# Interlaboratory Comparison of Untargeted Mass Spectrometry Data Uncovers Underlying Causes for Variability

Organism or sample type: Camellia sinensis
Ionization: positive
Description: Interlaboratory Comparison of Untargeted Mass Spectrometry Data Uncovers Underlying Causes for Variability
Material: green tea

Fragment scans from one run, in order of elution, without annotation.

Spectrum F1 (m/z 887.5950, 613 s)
MAJOR [>30%] | 609.268,610.272
MODERATE [10-30%] | 591.260,608.261
MINOR [<10%] | 575.265,592.267,607.256,611.271,869.560,870.544

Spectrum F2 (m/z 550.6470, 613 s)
MAJOR [>30%] | 313.180
MODERATE [10-30%] | 314.181,385.176
MINOR [<10%] | 133.086,239.240,263.199

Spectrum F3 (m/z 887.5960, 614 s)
MAJOR [>30%] | 609.270,610.270
MODERATE [10-30%] | 591.262,608.259,611.279
MINOR [<10%] | 592.261,593.258,607.261,869.558,870.541

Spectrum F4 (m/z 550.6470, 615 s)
MAJOR [>30%] | 313.181
MODERATE [10-30%] | 314.182
MINOR [<10%] | 97.103,263.196,371.163,385.177

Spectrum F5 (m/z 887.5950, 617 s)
MAJOR [>30%] | 609.270,610.273
MODERATE [10-30%] | 591.257,608.263,611.271
MINOR [<10%] | 575.263,592.265,607.254,869.548

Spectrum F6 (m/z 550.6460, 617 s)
MAJOR [>30%] | 313.181
MODERATE [10-30%] | 314.183
MINOR [<10%] | 239.244,263.199,371.167,385.178

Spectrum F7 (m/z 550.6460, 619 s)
MAJOR [>30%] | 313.182
MODERATE [10-30%] | 314.186
MINOR [<10%] | 239.241,263.201,371.162,385.180,511.487,535.456

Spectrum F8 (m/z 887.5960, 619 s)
MAJOR [>30%] | 609.271,610.272
MODERATE [10-30%] | 591.258,608.263
MINOR [<10%] | 575.263,592.261,607.251,611.275,869.555

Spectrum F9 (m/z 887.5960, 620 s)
MAJOR [>30%] | 609.271,610.274
MODERATE [10-30%] | 591.257,608.262,611.276
MINOR [<10%] | 549.252,575.268,592.260,607.256,869.553,870.552

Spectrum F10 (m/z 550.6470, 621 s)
MAJOR [>30%] | 313.180
MODERATE [10-30%] | 314.185
MINOR [<10%] | 133.084,239.236,263.196,371.162,385.177,511.481

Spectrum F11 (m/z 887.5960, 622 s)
MAJOR [>30%] | 609.269,610.275
MODERATE [10-30%] | 591.260,608.261
MINOR [<10%] | 575.267,592.263,607.246,607.274,611.273,869.547,870.552

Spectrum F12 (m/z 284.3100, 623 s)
MAJOR [>30%] | 240.234

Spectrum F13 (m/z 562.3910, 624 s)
MAJOR [>30%] | 186.991,282.276,385.175,503.247,518.848,519.348,520.451,523.423

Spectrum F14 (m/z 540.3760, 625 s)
MAJOR [>30%] | 371.163,503.459

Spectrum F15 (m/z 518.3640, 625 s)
MAJOR [>30%] | 518.342,518.844
MINOR [<10%] | 517.372,517.442,518.408,518.445,518.470

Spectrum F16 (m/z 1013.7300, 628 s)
MAJOR [>30%] | 927.653,928.644
MODERATE [10-30%] | 926.658

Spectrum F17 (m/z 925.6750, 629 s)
MAJOR [>30%] | 925.644
MINOR [<10%] | 925.551,925.736

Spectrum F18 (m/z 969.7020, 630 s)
MAJOR [>30%] | 883.619,884.631

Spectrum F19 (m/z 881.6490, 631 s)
MAJOR [>30%] | 881.617
MINOR [<10%] | 881.524,881.708

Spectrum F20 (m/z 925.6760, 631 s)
MAJOR [>30%] | 839.607

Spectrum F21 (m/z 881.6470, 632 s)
MAJOR [>30%] | 881.617
MINOR [<10%] | 881.523,881.706

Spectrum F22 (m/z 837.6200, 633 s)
MAJOR [>30%] | 837.591
MINOR [<10%] | 837.506,837.680

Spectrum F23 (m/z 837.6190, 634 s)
MAJOR [>30%] | 837.590
MINOR [<10%] | 837.507,837.679

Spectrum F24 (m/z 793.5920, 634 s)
MAJOR [>30%] | 793.565
MINOR [<10%] | 793.481,793.651

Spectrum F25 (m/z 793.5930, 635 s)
MAJOR [>30%] | 793.565
MINOR [<10%] | 793.480,793.650

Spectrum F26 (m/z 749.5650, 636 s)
MAJOR [>30%] | 749.539
MINOR [<10%] | 749.454,749.622

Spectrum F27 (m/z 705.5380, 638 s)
MAJOR [>30%] | 705.513
MINOR [<10%] | 705.133,705.438,705.592

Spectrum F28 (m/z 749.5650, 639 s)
MAJOR [>30%] | 749.539
MINOR [<10%] | 748.531,748.575,749.620

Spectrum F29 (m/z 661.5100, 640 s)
MAJOR [>30%] | 551.328,607.391

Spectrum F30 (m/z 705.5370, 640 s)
MAJOR [>30%] | 607.389

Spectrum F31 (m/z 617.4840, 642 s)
MAJOR [>30%] | 617.461
MINOR [<10%] | 617.395,617.534

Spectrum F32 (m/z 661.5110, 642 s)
MAJOR [>30%] | 551.330,607.390,608.397
MODERATE [10-30%] | 552.330

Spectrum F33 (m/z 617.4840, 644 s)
MAJOR [>30%] | 617.460
MINOR [<10%] | 616.438,616.493,616.531,617.351,617.532,617.572

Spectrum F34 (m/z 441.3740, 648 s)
MAJOR [>30%] | 156.139,341.019,357.148,399.210,400.207
MODERATE [10-30%] | 57.069,358.139,358.157,359.151,401.162,401.209

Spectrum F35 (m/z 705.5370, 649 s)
MAJOR [>30%] | 551.328,552.328,579.360,607.390,608.395,663.452,664.456
MODERATE [10-30%] | 495.269,580.360

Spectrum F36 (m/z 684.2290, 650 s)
MAJOR [>30%] | 341.017,355.070,429.088,430.089
MODERATE [10-30%] | 221.085,281.051,342.019,356.069,431.087
MINOR [<10%] | 133.087,147.068,207.033,222.085,282.053,295.104,343.015,357.068,432.087

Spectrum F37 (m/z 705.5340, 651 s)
MAJOR [>30%] | 551.328,552.331,579.362,607.391,608.393,663.451,664.457
MODERATE [10-30%] | 495.264

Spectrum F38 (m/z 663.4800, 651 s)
MAJOR [>30%] | 429.088,551.327,607.391,608.391
MODERATE [10-30%] | 341.018,495.265,552.334
MINOR [<10%] | 89.060,133.088,147.066,221.084,281.049,311.294,355.072,496.271,553.335,609.394,623.485

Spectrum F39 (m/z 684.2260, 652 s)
MAJOR [>30%] | 341.017,355.069,429.089,430.089
MODERATE [10-30%] | 221.085,281.052,342.018,356.071,431.088
MINOR [<10%] | 133.087,207.033,222.086,295.105,343.016,357.069,432.087,445.120,489.054

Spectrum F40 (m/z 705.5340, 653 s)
MAJOR [>30%] | 551.327,552.334,579.358,607.391,608.394,663.456,664.455
MODERATE [10-30%] | 495.266,665.461

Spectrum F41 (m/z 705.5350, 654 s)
MAJOR [>30%] | 551.331,607.389,608.395,663.454,664.454
MODERATE [10-30%] | 283.258,495.258,496.265,552.330,579.359,580.364

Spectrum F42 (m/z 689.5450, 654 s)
MAJOR [>30%] | 283.260,357.073,358.070,429.093,430.088,431.087,432.089,433.081,478.836,651.474,687.998

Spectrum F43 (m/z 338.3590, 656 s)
MAJOR [>30%] | 256.264
MODERATE [10-30%] | 257.268
MINOR [<10%] | 258.270,298.311

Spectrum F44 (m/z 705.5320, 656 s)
MAJOR [>30%] | 551.326,607.391,608.393,663.451,664.457
MODERATE [10-30%] | 495.271,552.328,579.359,609.394
MINOR [<10%] | 311.296

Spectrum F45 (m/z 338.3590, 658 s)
MAJOR [>30%] | 256.264
MODERATE [10-30%] | 257.266
MINOR [<10%] | 83.087,258.270,298.310

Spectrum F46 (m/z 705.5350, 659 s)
MAJOR [>30%] | 551.326,552.332,607.389,608.394,663.453,664.455
MODERATE [10-30%] | 495.264,553.331,579.362,580.365,609.394
MINOR [<10%] | 551.356,667.563

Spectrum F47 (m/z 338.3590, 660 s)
MAJOR [>30%] | 256.264
MODERATE [10-30%] | 257.268
MINOR [<10%] | 83.086,97.103,109.102,258.272,298.309,299.315,303.301,321.311

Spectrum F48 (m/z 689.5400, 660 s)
MAJOR [>30%] | 133.085,277.237,342.018,357.068,429.098,431.086,432.084,433.084,434.090,647.492

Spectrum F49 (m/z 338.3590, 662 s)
MAJOR [>30%] | 256.264
MODERATE [10-30%] | 257.268
MINOR [<10%] | 69.070,83.086,97.101,109.103,111.119,258.271,281.056,298.313,299.308,301.073,303.304,321.315

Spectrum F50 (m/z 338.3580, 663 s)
MAJOR [>30%] | 256.264
MODERATE [10-30%] | 257.268,298.309
MINOR [<10%] | 69.069,81.073,83.086,95.084,97.101,109.102,111.118,256.315,281.050,282.051,299.314,303.304,321.316

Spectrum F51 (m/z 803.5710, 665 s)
MAJOR [>30%] | 413.266
MODERATE [10-30%] | 414.270
MINOR [<10%] | 415.273

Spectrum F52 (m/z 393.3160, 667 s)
MAJOR [>30%] | 149.024,150.028,354.372
MODERATE [10-30%] | 167.035,355.378
MINOR [<10%] | 57.069,71.085,83.087,121.026,123.117,151.030,168.038,243.203,248.200,281.172,352.394,356.379,378.352

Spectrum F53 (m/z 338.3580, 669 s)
MAJOR [>30%] | 83.086,97.102,111.118,135.118,303.305,321.315
MODERATE [10-30%] | 81.070,95.086,109.102,114.092,121.102,123.117,128.108,149.133,163.149,256.263,304.308,322.318

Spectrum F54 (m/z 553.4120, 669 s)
MAJOR [>30%] | 313.181
MODERATE [10-30%] | 314.185
MINOR [<10%] | 133.087,177.114,263.198,264.202,283.263,315.181,385.178,386.184,470.165,471.344,514.382,515.434

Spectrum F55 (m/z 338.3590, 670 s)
MAJOR [>30%] | 83.086,97.102,111.117,135.117,303.305,321.316
MODERATE [10-30%] | 69.070,81.071,95.086,109.102,114.092,121.101,123.118,128.108,149.133,163.149,304.308,322.319

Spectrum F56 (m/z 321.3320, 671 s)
MAJOR [>30%] | 281.052,284.295,303.304
MODERATE [10-30%] | 81.072,83.086,95.085,97.103,111.118,121.103,123.116,135.119,282.053
MINOR [<10%] | 109.102,137.133,149.131,265.021,283.049,304.307

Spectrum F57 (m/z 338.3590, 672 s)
MAJOR [>30%] | 83.086,97.102,111.118,135.117,303.305,321.315
MODERATE [10-30%] | 69.070,81.070,95.086,109.102,114.092,123.118,128.107,149.133,163.149,256.264,304.308,322.319

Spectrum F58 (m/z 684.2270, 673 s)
MAJOR [>30%] | 341.018,355.071,429.089,430.090
MODERATE [10-30%] | 221.084,281.051,342.018,356.070,431.087
MINOR [<10%] | 147.065,207.033,222.086,223.081,295.103,343.017,357.068,432.087,489.056

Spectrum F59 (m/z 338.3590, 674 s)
MAJOR [>30%] | 83.086,97.102,135.118,149.133,256.264,303.305,321.316
MODERATE [10-30%] | 69.070,81.071,95.086,109.102,111.118,114.092,121.103,125.133,128.107,304.308,322.319

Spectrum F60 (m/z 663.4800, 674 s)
MAJOR [>30%] | 551.329,607.390,608.396
MODERATE [10-30%] | 341.019,429.089,495.265,552.332
MINOR [<10%] | 73.047,207.032,221.086,266.999,281.051,311.296,355.071,496.267,553.337,609.397,610.400
